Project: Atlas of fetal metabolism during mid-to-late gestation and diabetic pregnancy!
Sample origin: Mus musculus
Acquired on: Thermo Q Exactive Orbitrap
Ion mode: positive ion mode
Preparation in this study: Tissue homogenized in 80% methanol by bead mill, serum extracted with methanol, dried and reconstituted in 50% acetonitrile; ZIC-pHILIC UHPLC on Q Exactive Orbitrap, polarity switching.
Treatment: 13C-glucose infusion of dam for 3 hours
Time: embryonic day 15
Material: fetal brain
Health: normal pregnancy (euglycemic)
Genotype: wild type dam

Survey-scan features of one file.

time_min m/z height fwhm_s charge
22.84 212.1049 6.6e4 210 -
22.84 212.0580 5.8e4 82 -
22.84 212.1027 5.1e4 182 -
22.84 327.0067 5.0e4 26 -
22.84 329.0036 4.6e4 26 -
22.84 332.2780 4.1e4 19 -
22.84 346.9805 3.7e4 171 -
22.84 318.2989 3.6e4 19 -
22.84 315.2517 3.4e4 19 -
22.84 223.0956 3.4e4 26 -
22.84 258.2053 2.9e4 23 -
22.84 353.2647 2.7e4 16 -
22.84 288.2521 2.6e4 26 -
22.84 375.9358 2.4e4 26 -
22.84 212.1369 2.3e4 40 -
22.84 212.1079 2.3e4 199 -
22.84 378.8990 2.0e4 175 -
22.84 249.1846 1.8e4 19 -
22.84 306.2987 1.8e4 16 -
22.84 452.8797 1.7e4 19 -
22.84 316.2833 1.7e4 19 -
22.84 173.1280 1.7e4 210 -
22.84 335.1563 1.6e4 26 -
22.84 350.3249 1.6e4 19 -
22.84 370.9805 1.6e4 37 -
22.84 212.0777 1.6e4 74 -
22.84 331.0007 1.6e4 26 -
22.84 299.2570 1.5e4 26 -
22.84 212.0328 1.5e4 185 -
22.84 174.1484 1.4e4 26 -
22.84 313.9820 1.4e4 58 -
22.84 240.1950 1.3e4 19 -
22.84 257.2210 1.3e4 16 -
22.84 380.2994 1.2e4 16 -
22.84 283.2620 1.2e4 16 -
22.84 285.2159 1.1e4 13 -
22.84 287.2205 1.0e4 26 -
22.84 179.1060 9.1e3 16 -
22.84 224.1276 8.7e3 88 -
22.84 294.2051 8.7e3 13 -
22.84 183.1374 8.4e3 19 -
22.84 149.0593 6.8e3 23 -
22.90 290.2677 1.7e5 23 1
22.90 149.0229 1.5e5 23 1
22.90 447.9127 1.2e5 16 -
22.90 314.1454 1.1e5 23 -
22.90 449.9099 1.1e5 16 -
22.90 430.8863 1.0e5 16 -
22.90 278.2103 9.5e4 19 1
22.90 212.1276 9.0e4 64 -
22.90 432.8833 7.9e4 16 -
22.90 445.9157 6.6e4 16 -
22.90 415.2097 6.5e4 19 1
22.90 428.8893 5.8e4 16 -
22.90 272.2573 5.0e4 16 -
22.90 330.1685 4.9e4 23 1
22.90 205.0853 4.8e4 23 -
22.90 295.2368 4.7e4 19 -
22.90 315.1571 4.5e4 30 -
22.90 451.9069 4.4e4 16 -
22.90 190.0492 4.2e4 26 -
22.90 434.8802 3.8e4 16 -
22.90 258.2417 3.6e4 19 -
22.90 300.2884 3.5e4 20 -
22.90 244.2261 3.3e4 19 -
22.90 267.2054 2.9e4 16 -
22.90 330.2161 2.9e4 19 -
22.90 222.1482 2.4e4 23 -
22.90 381.2958 2.4e4 16 -
22.90 196.0799 2.3e4 213 -
22.90 212.1147 2.2e4 30 -
22.90 212.0713 2.1e4 26 -
22.90 353.2054 2.0e4 26 -
22.90 212.0530 2.0e4 40 -
22.90 227.1995 1.8e4 19 -
22.90 161.0956 1.7e4 23 -
22.90 240.1698 1.7e4 29 -
22.90 310.1999 1.7e4 19 -
22.90 246.1954 1.5e4 16 -
22.90 217.1788 1.5e4 30 -
22.90 373.9434 1.5e4 26 -
22.90 545.9968 1.5e4 23 -
22.90 376.3404 1.5e4 16 -
22.90 230.2103 1.5e4 16 -
22.90 286.2730 1.5e4 16 -
22.90 226.1791 1.5e4 26 -
22.90 184.1327 1.5e4 33 -
22.90 268.1895 1.3e4 26 -
22.90 293.2210 1.3e4 16 -
22.90 242.2104 1.2e4 27 -
22.90 453.9030 1.2e4 16 -
22.90 91.0538 1.2e4 17 -
22.90 147.0799 1.2e4 30 -
22.90 213.1840 1.2e4 27 -
22.90 232.1898 1.1e4 26 -
22.90 346.0303 8.3e3 13 -
22.90 360.1786 8.1e3 13 -
22.90 253.2150 7.2e3 13 -
22.96 400.2425 1.9e5 26 1
22.96 238.1792 1.1e5 23 1
